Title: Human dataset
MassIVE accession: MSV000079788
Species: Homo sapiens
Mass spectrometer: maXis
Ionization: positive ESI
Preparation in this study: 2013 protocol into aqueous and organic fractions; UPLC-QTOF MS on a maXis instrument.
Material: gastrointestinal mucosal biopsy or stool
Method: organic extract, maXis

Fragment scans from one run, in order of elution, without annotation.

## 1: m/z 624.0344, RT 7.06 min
{"mz": [622.0309, 540.0071, 477.9906, 558.0151, 475.9951], "int": [999, 134, 45, 40, 36]}

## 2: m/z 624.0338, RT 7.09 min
{"mz": [622.0299, 540.0062, 558.0166, 477.9903], "int": [999, 110, 43, 39]}

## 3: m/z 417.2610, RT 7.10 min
{"mz": [417.2612, 315.2280, 161.1334, 311.1829, 357.2404, 316.2342, 311.2118, 187.1466, 399.3617, 383.3383], "int": [999, 245, 186, 172, 158, 150, 139, 120, 119, 117]}

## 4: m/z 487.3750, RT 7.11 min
{"mz": [487.3743, 159.1136, 268.8902, 485.7904, 311.1570, 351.9645, 179.1346, 449.2643, 301.9131, 125.0586], "int": [999, 104, 96, 95, 89, 87, 86, 86, 84, 81]}

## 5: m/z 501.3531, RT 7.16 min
{"mz": [501.3515, 498.3625, 499.3639, 163.1469, 337.2728, 338.2679, 165.0861, 184.1207, 184.0721, 327.2483], "int": [999, 157, 157, 125, 115, 99, 98, 86, 78, 75]}

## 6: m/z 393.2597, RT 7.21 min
{"mz": [393.2603, 327.1835, 345.1999, 161.1306, 149.0214, 311.2073, 184.0776, 263.0897, 315.1928, 267.1630], "int": [999, 245, 217, 176, 125, 125, 111, 111, 111, 109]}

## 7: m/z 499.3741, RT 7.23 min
{"mz": [499.3738, 497.3574, 459.2407, 470.3659, 469.3665, 416.3260, 385.3047, 219.1389, 415.3189, 337.2719], "int": [999, 110, 108, 102, 90, 76, 69, 58, 58, 52]}

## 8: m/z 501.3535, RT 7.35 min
{"mz": [501.3541, 499.3719, 177.1655, 439.2863, 195.1205, 449.2557, 304.1026, 497.3671, 133.1006, 199.0656], "int": [999, 346, 81, 55, 54, 54, 51, 51, 51, 51]}

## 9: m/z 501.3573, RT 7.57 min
{"mz": [501.3548, 499.3737, 415.2480, 498.3768, 397.2375, 433.2630, 334.2492, 175.1067, 317.2067, 135.0850], "int": [999, 816, 138, 131, 130, 112, 76, 75, 75, 72]}

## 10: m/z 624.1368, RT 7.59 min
{"mz": [622.1337, 540.0962, 478.0688, 558.1095, 394.0352], "int": [999, 139, 47, 38, 31]}

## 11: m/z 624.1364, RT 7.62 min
{"mz": [622.1331, 540.0959, 478.0682, 558.1086], "int": [999, 120, 44, 33]}

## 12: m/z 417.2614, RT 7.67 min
{"mz": [417.2614, 315.2307, 187.1527, 137.0586, 357.2370, 339.2320, 189.0954, 161.1292, 319.1966, 131.0904], "int": [999, 359, 178, 174, 174, 135, 123, 116, 116, 103]}

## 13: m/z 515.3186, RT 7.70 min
{"mz": [515.3193, 513.3498, 415.2142, 417.2097, 98.9790, 339.1620, 416.2134, 433.2349, 149.1309, 161.0705], "int": [999, 310, 218, 164, 142, 136, 129, 121, 119, 117]}

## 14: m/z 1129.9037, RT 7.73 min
{"mz": [359.2954, 360.2982, 341.2847, 323.2739, 195.1377, 342.2874, 361.3005], "int": [999, 214, 124, 38, 36, 35, 31]}

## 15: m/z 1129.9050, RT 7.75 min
{"mz": [359.2961, 360.2998, 341.2852, 323.2738, 342.2878, 195.1396, 149.1327, 163.1480, 263.2020, 361.3027], "int": [999, 218, 129, 46, 43, 34, 33, 32, 32, 32]}

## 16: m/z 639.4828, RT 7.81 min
{"mz": [257.1426, 275.1526, 239.1303, 293.1649, 187.1549, 327.2006, 341.2070, 351.2461, 311.2498, 335.2456], "int": [999, 727, 659, 481, 386, 363, 356, 344, 299, 299]}

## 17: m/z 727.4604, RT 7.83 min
{"mz": [727.4575, 643.4545, 527.3906, 319.2376, 403.2218, 189.1673, 545.3972, 602.3671, 353.1624, 354.1804], "int": [999, 47, 44, 34, 34, 33, 33, 32, 32, 32]}

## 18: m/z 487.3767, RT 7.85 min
{"mz": [487.3777, 245.1488, 119.0883, 247.1135, 323.2588, 399.2730, 485.3240, 485.4090, 95.0839, 245.2275], "int": [999, 139, 121, 105, 98, 95, 93, 89, 83, 80]}

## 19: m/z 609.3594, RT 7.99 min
{"mz": [609.3584, 551.3569, 279.2337, 345.1472, 153.1254, 606.4217, 552.3615, 319.2285, 261.2243, 126.0284], "int": [999, 66, 17, 16, 14, 13, 12, 12, 11, 10]}

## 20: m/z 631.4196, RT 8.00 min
{"mz": [319.2229, 353.1998, 335.1886, 371.2089, 320.2269, 336.1896, 631.4280, 247.2021, 337.2713, 354.2011], "int": [999, 257, 225, 193, 172, 165, 105, 73, 69, 57]}

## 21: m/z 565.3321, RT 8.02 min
{"mz": [565.3312, 507.3250, 508.3263, 232.0546, 169.0829, 263.2022, 367.2204, 563.3926, 319.2261, 554.1448], "int": [999, 118, 44, 32, 25, 21, 20, 19, 19, 19]}

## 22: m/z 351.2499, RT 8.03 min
{"mz": [351.2478, 289.2466, 165.1297, 230.1382, 317.2464, 309.1705, 98.9766, 349.1885, 327.1976, 142.9994], "int": [999, 223, 215, 185, 173, 167, 165, 161, 137, 135]}

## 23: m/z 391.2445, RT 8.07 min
{"mz": [391.2443, 331.2215, 156.9765, 133.1025, 353.2019, 335.1906, 104.9712, 201.0863, 270.9265, 343.2217], "int": [999, 127, 92, 88, 86, 84, 71, 69, 67, 65]}

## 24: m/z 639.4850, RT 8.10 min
{"mz": [339.2208, 357.2309, 321.2103, 340.2242, 375.2422, 639.4843, 358.2354, 207.0987, 337.2361, 376.2420], "int": [999, 983, 302, 296, 280, 278, 156, 116, 98, 90]}

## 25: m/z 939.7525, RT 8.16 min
{"mz": [639.4869, 640.4891, 357.2317, 339.2213, 375.2413, 641.4911, 358.2348, 340.2244], "int": [999, 396, 297, 194, 117, 80, 72, 37]}

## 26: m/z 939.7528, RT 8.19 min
{"mz": [639.4866, 640.4894, 357.2316, 339.2210, 375.2419, 641.4908, 358.2346, 340.2240], "int": [999, 335, 279, 156, 81, 63, 52, 33]}

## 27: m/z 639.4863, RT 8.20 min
{"mz": [357.2305, 339.2208, 375.2412, 321.2093, 639.4854, 358.2348, 337.2702, 340.2239, 323.2551, 376.2446], "int": [999, 966, 382, 333, 313, 269, 225, 217, 182, 53]}

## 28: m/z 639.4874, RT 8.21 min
{"mz": [339.2217, 357.2314, 375.2411, 337.2714, 321.2116, 639.4882, 323.2566, 358.2364, 340.2250, 322.2132], "int": [999, 850, 302, 267, 259, 240, 199, 189, 178, 59]}

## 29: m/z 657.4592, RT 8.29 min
{"mz": [359.2567, 355.1899, 339.1825, 299.1152, 337.1805, 321.2406, 271.0843, 357.1970, 185.0109, 340.1799], "int": [999, 689, 614, 474, 402, 298, 286, 273, 255, 252]}

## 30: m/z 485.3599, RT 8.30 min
{"mz": [485.3594, 321.2740, 339.2195, 357.2292, 380.3384, 322.2795, 91.0556, 283.2675, 247.1632, 482.3230], "int": [999, 119, 43, 41, 32, 30, 30, 29, 29, 29]}

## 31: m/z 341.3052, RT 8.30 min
{"mz": [321.2104, 339.2199, 322.2139, 93.0696, 135.1192, 110.9767, 121.0996, 205.1945, 147.1156, 297.2146], "int": [999, 949, 184, 80, 79, 77, 76, 60, 55, 52]}

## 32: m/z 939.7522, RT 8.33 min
{"mz": [637.4704, 639.4847, 343.2220, 638.4739, 373.2257, 355.2150, 640.4879, 357.2313, 337.2054, 339.2200], "int": [999, 948, 648, 488, 456, 427, 407, 310, 212, 208]}

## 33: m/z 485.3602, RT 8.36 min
{"mz": [485.3604, 321.2758, 321.2139, 357.2341, 322.2803, 339.2089, 135.1152, 121.0650, 136.0863, 482.8074], "int": [999, 165, 91, 84, 53, 49, 43, 41, 41, 39]}

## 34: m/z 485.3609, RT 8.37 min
{"mz": [485.3606, 321.2749, 339.2256, 373.2224, 213.0533, 355.2199, 322.2794, 166.0927, 460.8312, 149.0994], "int": [999, 157, 87, 67, 57, 55, 51, 50, 46, 45]}

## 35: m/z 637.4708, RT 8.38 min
{"mz": [355.2168, 373.2267, 337.2057, 339.2220, 357.2317, 375.2386, 356.2192, 321.2133, 637.4723, 374.2331], "int": [999, 859, 697, 689, 635, 337, 254, 231, 195, 169]}

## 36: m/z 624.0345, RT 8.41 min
{"mz": [622.0306, 540.0060, 477.9894, 321.2410, 558.0177, 475.9941, 393.9718, 322.2442], "int": [999, 125, 52, 49, 44, 34, 33, 30]}

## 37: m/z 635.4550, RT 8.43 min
{"mz": [355.2154, 337.2061, 373.2263, 635.4549, 321.2410, 356.2202, 374.2278, 338.2097, 339.2140, 633.4204], "int": [999, 570, 426, 287, 191, 181, 88, 76, 50, 36]}

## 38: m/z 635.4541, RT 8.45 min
{"mz": [355.2146, 337.2069, 373.2239, 635.4523, 338.2120, 356.2168, 339.2121, 321.2391, 374.2297, 633.4100], "int": [999, 969, 502, 365, 194, 186, 152, 90, 84, 66]}

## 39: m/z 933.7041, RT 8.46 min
{"mz": [635.4547, 636.4575, 355.2151, 337.2041, 373.2256, 637.4590, 356.2177], "int": [999, 351, 175, 101, 69, 65, 34]}

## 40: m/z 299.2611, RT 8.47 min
{"mz": [141.1267, 109.1002, 123.1163, 95.0846, 133.1008, 107.0846, 147.1163, 161.1314, 105.0688, 245.2254], "int": [999, 524, 523, 397, 348, 340, 235, 224, 214, 211]}

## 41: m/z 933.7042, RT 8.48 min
{"mz": [635.4544, 636.4571, 355.2152, 337.2047, 373.2253, 637.4586, 356.2185], "int": [999, 359, 164, 96, 72, 71, 31]}

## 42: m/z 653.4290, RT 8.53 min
{"mz": [373.1889, 215.0581, 355.1767, 653.4271, 371.1891, 374.1909, 271.0854, 299.1149, 357.1722, 375.1855], "int": [999, 574, 482, 472, 450, 446, 405, 391, 312, 264]}

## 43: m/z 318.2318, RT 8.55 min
{"mz": [141.1267, 109.0992, 133.0998, 137.0960, 201.1140, 147.1182, 245.2299, 107.0829, 96.0858, 123.1140], "int": [999, 886, 731, 714, 601, 570, 525, 515, 481, 429]}

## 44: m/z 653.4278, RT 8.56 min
{"mz": [373.1867, 371.1888, 355.2162, 653.4239, 355.1784, 375.1859, 358.2625, 271.0848, 215.0580, 337.2054], "int": [999, 980, 941, 724, 674, 667, 648, 541, 538, 388]}

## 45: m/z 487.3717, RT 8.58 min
{"mz": [355.2165, 337.2066, 373.2300, 485.3622, 356.2173, 338.2077, 374.2284, 281.2487, 121.1042, 321.2851], "int": [999, 654, 474, 368, 309, 215, 158, 150, 128, 118]}

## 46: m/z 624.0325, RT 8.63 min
{"mz": [622.0285, 540.0051, 477.9881, 558.0156, 393.9686, 475.9930], "int": [999, 135, 56, 45, 37, 36]}

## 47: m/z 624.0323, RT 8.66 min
{"mz": [622.0284, 540.0043, 477.9883, 558.0157, 393.9697], "int": [999, 131, 46, 46, 31]}

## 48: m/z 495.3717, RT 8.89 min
{"mz": [303.1830, 285.1738, 267.1647, 304.1919, 231.0352, 247.2320, 229.2154, 268.1663, 191.1085, 284.0147], "int": [999, 824, 762, 365, 216, 150, 145, 118, 111, 111]}

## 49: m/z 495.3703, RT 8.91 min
{"mz": [303.1839, 285.1733, 267.1627, 231.0322, 191.1058, 151.0735, 271.0654, 286.1787, 480.3548, 229.2137], "int": [999, 690, 667, 564, 299, 218, 168, 144, 132, 129]}

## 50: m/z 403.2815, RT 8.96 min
{"mz": [151.0747, 403.2790, 123.0793, 191.1076, 317.1761, 152.0813, 115.9636, 335.1892, 126.9641, 285.1678], "int": [999, 280, 278, 237, 222, 176, 157, 152, 150, 141]}

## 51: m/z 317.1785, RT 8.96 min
{"mz": [317.1791, 252.1168, 245.1049, 110.9738, 107.0842, 279.1237, 287.1318, 121.1011, 171.0340, 158.1008], "int": [999, 186, 177, 150, 136, 133, 111, 97, 94, 91]}

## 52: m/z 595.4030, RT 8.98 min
{"mz": [317.1798, 335.1881, 318.1815, 336.1910, 301.2039, 328.0269, 171.0328, 317.3956, 319.1952, 341.1781], "int": [999, 838, 257, 116, 64, 47, 43, 39, 38, 36]}

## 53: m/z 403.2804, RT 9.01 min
{"mz": [151.0741, 117.9604, 115.9632, 403.2810, 118.9653, 272.9460, 119.9520, 290.9279, 355.9547, 375.9601], "int": [999, 311, 272, 270, 166, 158, 151, 149, 129, 119]}

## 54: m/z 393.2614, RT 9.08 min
{"mz": [393.2603, 159.1151, 247.9250, 358.0768, 277.0680, 333.2413, 213.0946, 193.9603, 334.2491, 197.1302], "int": [999, 130, 119, 114, 105, 100, 96, 93, 91, 89]}

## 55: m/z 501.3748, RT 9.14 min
{"mz": [501.3761, 481.3685, 121.1020, 499.3854, 499.5931, 187.1226, 484.2590, 228.0122, 109.0643, 165.0934], "int": [999, 100, 85, 85, 82, 72, 72, 70, 68, 67]}

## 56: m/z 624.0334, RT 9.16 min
{"mz": [622.0304, 540.0069, 477.9897, 558.0170, 475.9939, 393.9716], "int": [999, 125, 51, 41, 33, 31]}

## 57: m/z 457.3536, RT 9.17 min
{"mz": [457.3499, 189.1647, 203.1796, 163.1491, 175.0859, 257.2387, 411.3631, 185.1112, 149.1341, 230.0790], "int": [999, 199, 173, 150, 136, 127, 122, 119, 110, 108]}

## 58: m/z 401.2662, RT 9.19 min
{"mz": [401.2646, 117.9603, 115.9640, 399.3149, 397.9566, 391.9724, 116.9693, 393.9766, 287.9467, 373.9592], "int": [999, 179, 157, 107, 102, 100, 97, 88, 85, 85]}

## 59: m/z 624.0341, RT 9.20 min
{"mz": [622.0295, 540.0054, 558.0165, 477.9895, 393.9697], "int": [999, 114, 54, 45, 33]}

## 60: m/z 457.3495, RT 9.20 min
{"mz": [457.3499, 203.1790, 311.1853, 191.1847, 142.0921, 192.1794, 135.1168, 177.0105, 189.1603, 147.1178], "int": [999, 134, 93, 82, 78, 77, 73, 73, 73, 72]}

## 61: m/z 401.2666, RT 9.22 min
{"mz": [401.2659, 115.9633, 117.9606, 399.3062, 141.0196, 159.9701, 131.9734, 353.9532, 121.1000, 311.9572], "int": [999, 648, 242, 212, 151, 140, 137, 137, 119, 116]}

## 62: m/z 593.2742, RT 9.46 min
{"mz": [593.2758, 533.2543, 534.2523, 535.2726, 411.8123, 517.2199, 227.8744, 492.3100, 431.1843, 299.1637], "int": [999, 236, 126, 63, 49, 49, 48, 48, 45, 44]}

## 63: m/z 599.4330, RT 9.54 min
{"mz": [337.2048, 319.1943, 338.2070, 320.1989, 355.2156, 321.2294], "int": [999, 625, 200, 156, 108, 41]}

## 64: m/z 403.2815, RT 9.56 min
{"mz": [403.2808, 337.2032, 319.1925, 343.2551, 355.2140, 401.2647, 163.9546, 377.9500, 125.0829, 137.9658], "int": [999, 183, 162, 61, 46, 37, 34, 33, 27, 27]}

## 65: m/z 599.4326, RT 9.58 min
{"mz": [337.2036, 319.1934, 338.2067, 355.2130, 320.1964, 303.2097, 321.2264, 339.2096], "int": [999, 727, 272, 143, 142, 36, 32, 31]}

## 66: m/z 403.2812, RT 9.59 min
{"mz": [403.2816, 337.2031, 319.1954, 320.1951, 355.2151, 117.9589, 344.2632, 254.9240, 343.2578, 310.9438], "int": [999, 109, 83, 66, 50, 49, 47, 32, 30, 29]}

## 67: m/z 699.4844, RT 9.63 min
{"mz": [337.2062, 319.1929, 359.2247, 403.2813, 377.2377, 419.2461, 320.1996, 401.2325, 321.2433, 360.2294], "int": [999, 757, 544, 533, 482, 382, 363, 334, 272, 208]}

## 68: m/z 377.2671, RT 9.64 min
{"mz": [377.2656, 113.0585, 337.2076, 170.9970, 295.2685, 152.9903, 155.0062, 174.9916, 186.9843, 193.0318], "int": [999, 212, 188, 180, 172, 153, 144, 144, 138, 136]}

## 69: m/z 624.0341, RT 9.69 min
{"mz": [622.0297, 540.0060, 477.9892, 558.0159, 393.9705, 475.9937], "int": [999, 124, 55, 46, 32, 30]}

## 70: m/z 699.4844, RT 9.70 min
{"mz": [337.2056, 359.2249, 319.1931, 403.2819, 401.2359, 419.2513, 338.2107, 377.2347, 382.2929, 360.2322], "int": [999, 882, 714, 376, 369, 295, 271, 259, 221, 216]}

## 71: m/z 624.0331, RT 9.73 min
{"mz": [622.0303, 540.0066, 558.0166, 477.9892, 475.9941, 393.9719], "int": [999, 144, 48, 45, 36, 32]}

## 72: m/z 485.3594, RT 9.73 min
{"mz": [485.3595, 483.3841, 377.2628, 101.0090, 403.9066, 203.0676, 195.0708, 163.1536, 245.1024, 319.2843], "int": [999, 78, 54, 47, 43, 40, 40, 38, 36, 36]}

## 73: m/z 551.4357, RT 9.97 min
{"mz": [313.2066, 331.2153, 295.1931, 296.1921, 119.0824, 314.2065, 338.1841, 426.3061, 142.9437, 301.2095], "int": [999, 904, 755, 234, 213, 201, 180, 159, 151, 151]}

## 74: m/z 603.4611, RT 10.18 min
{"mz": [339.2193, 321.2077, 357.2301, 340.2238, 322.2125, 358.2299, 339.2825, 108.0831, 423.2660, 337.9327], "int": [999, 458, 241, 152, 82, 73, 64, 38, 37, 34]}

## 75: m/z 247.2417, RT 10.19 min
{"mz": [124.0855, 107.0559, 148.0856, 125.0888, 171.0737, 187.1030, 176.1187, 121.1016, 134.0916, 91.0552], "int": [999, 249, 147, 100, 100, 81, 78, 75, 74, 69]}

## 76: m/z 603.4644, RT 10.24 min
{"mz": [339.2202, 321.2098, 357.2321, 340.2244, 322.2150, 358.2339, 362.2362, 341.2244, 600.4304], "int": [999, 587, 295, 204, 186, 79, 51, 44, 35]}

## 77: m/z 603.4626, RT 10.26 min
{"mz": [339.2199, 321.2083, 357.2302, 340.2236, 322.2120, 358.2346, 601.4180, 380.2434, 341.2234, 305.2378], "int": [999, 567, 244, 151, 132, 44, 41, 34, 33, 31]}

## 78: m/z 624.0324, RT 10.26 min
{"mz": [622.0272, 540.0034, 477.9875, 558.0143, 393.9695, 455.9864, 475.9922], "int": [999, 107, 45, 43, 37, 32, 31]}

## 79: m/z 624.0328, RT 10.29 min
{"mz": [622.0286, 540.0056, 558.0154, 477.9880, 475.9917], "int": [999, 110, 52, 45, 32]}

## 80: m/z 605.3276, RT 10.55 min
{"mz": [547.2686, 136.9229, 154.9331, 523.2747, 548.2731, 177.9441, 542.2919, 172.9435, 579.2950, 195.9580], "int": [999, 785, 521, 470, 461, 448, 427, 423, 380, 367]}

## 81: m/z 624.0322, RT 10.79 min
{"mz": [622.0271, 540.0037, 477.9878, 558.0128, 393.9701, 475.9918], "int": [999, 121, 58, 41, 41, 33]}

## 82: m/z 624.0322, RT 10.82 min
{"mz": [622.0292, 540.0053, 558.0149, 477.9888], "int": [999, 120, 55, 53]}

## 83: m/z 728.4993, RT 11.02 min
{"mz": [728.4966, 505.3349, 194.9186, 308.8914, 300.8954, 548.3318, 256.9108, 679.4219, 462.2817, 326.8726], "int": [999, 148, 96, 91, 89, 88, 83, 83, 81, 80]}

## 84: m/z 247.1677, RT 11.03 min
{"mz": [124.0859, 148.0882, 165.1140, 125.0912, 107.0571, 134.0768, 176.1363, 174.0690, 189.1167, 109.0963], "int": [999, 433, 244, 200, 183, 109, 105, 91, 89, 87]}

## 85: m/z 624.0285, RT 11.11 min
{"mz": [622.0248, 540.0015, 477.9855, 558.0125, 475.9908], "int": [999, 120, 49, 43, 32]}

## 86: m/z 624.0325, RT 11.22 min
{"mz": [622.0294, 540.0057, 477.9885, 558.0153, 393.9702, 475.9924], "int": [999, 148, 51, 48, 36, 32]}

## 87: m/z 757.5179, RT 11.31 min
{"mz": [757.5165, 184.0715, 389.2574, 621.4225, 262.9385, 117.0949, 551.3721, 505.3365, 348.8351, 681.4503], "int": [999, 169, 167, 140, 127, 119, 117, 115, 109, 103]}

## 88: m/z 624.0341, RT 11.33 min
{"mz": [622.0294, 540.0055, 477.9894, 558.0165, 393.9710], "int": [999, 122, 48, 43, 30]}

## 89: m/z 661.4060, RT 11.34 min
{"mz": [377.1694, 285.2411, 257.2096, 195.0097, 387.1967, 378.1733, 405.1896, 569.6392, 212.2094, 225.2262], "int": [999, 636, 297, 146, 145, 129, 118, 118, 114, 110]}

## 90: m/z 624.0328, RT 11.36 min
{"mz": [622.0281, 540.0048, 558.0137, 477.9865, 624.0308], "int": [999, 121, 59, 58, 31]}

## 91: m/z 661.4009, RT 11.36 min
{"mz": [377.1696, 285.2382, 661.3986, 659.1040, 184.8939, 624.0497, 349.1504, 492.8274, 286.2529, 190.9559], "int": [999, 316, 307, 150, 117, 107, 99, 95, 94, 92]}

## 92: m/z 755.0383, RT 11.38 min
{"mz": [447.2932, 190.9502, 255.1637, 175.1323, 578.6739, 709.4928, 157.0972, 751.9233, 254.1410, 331.1949], "int": [999, 968, 968, 891, 891, 860, 845, 830, 799, 799]}

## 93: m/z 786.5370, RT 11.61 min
{"mz": [786.5338, 148.0016, 175.1288, 184.0740, 586.3858, 505.3413, 489.2920, 538.9751, 363.1906, 663.6948], "int": [999, 168, 164, 148, 140, 125, 123, 113, 109, 109]}

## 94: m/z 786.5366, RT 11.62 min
{"mz": [786.5371, 175.1313, 737.5016, 184.0715, 621.4151, 372.2489, 465.2632, 372.9574, 390.2490, 433.2554], "int": [999, 320, 245, 201, 179, 176, 164, 151, 146, 146]}

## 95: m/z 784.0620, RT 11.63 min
{"mz": [184.0755, 186.1225, 463.2692, 108.0845, 477.7913, 563.3698, 621.4238, 447.7787, 502.2578, 462.2759], "int": [999, 706, 586, 481, 481, 473, 466, 458, 458, 451]}

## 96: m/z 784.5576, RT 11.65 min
{"mz": [390.1255, 563.3734, 148.0081, 271.1526, 408.3488, 233.1713, 234.1896, 291.2141, 308.7946, 745.5146], "int": [999, 914, 695, 646, 634, 621, 621, 621, 597, 597]}

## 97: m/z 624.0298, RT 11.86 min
{"mz": [622.0256, 540.0032, 558.0123, 477.9863, 393.9677, 475.9912, 455.9841], "int": [999, 125, 58, 56, 35, 33, 31]}

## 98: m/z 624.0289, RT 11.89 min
{"mz": [622.0258, 540.0021, 477.9866, 558.0123, 393.9680], "int": [999, 136, 62, 41, 34]}

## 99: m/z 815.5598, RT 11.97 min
{"mz": [815.5582, 233.1709, 609.1852, 143.1092, 117.0914, 503.3179, 177.1215, 244.1711, 447.2881, 206.1359], "int": [999, 156, 119, 116, 110, 110, 107, 107, 107, 105]}

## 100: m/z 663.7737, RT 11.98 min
{"mz": [663.7692, 661.9537, 661.4517, 494.5215, 645.0909, 466.7056, 545.8709, 327.8286, 186.1220, 563.3728], "int": [999, 213, 206, 161, 143, 137, 134, 128, 123, 121]}
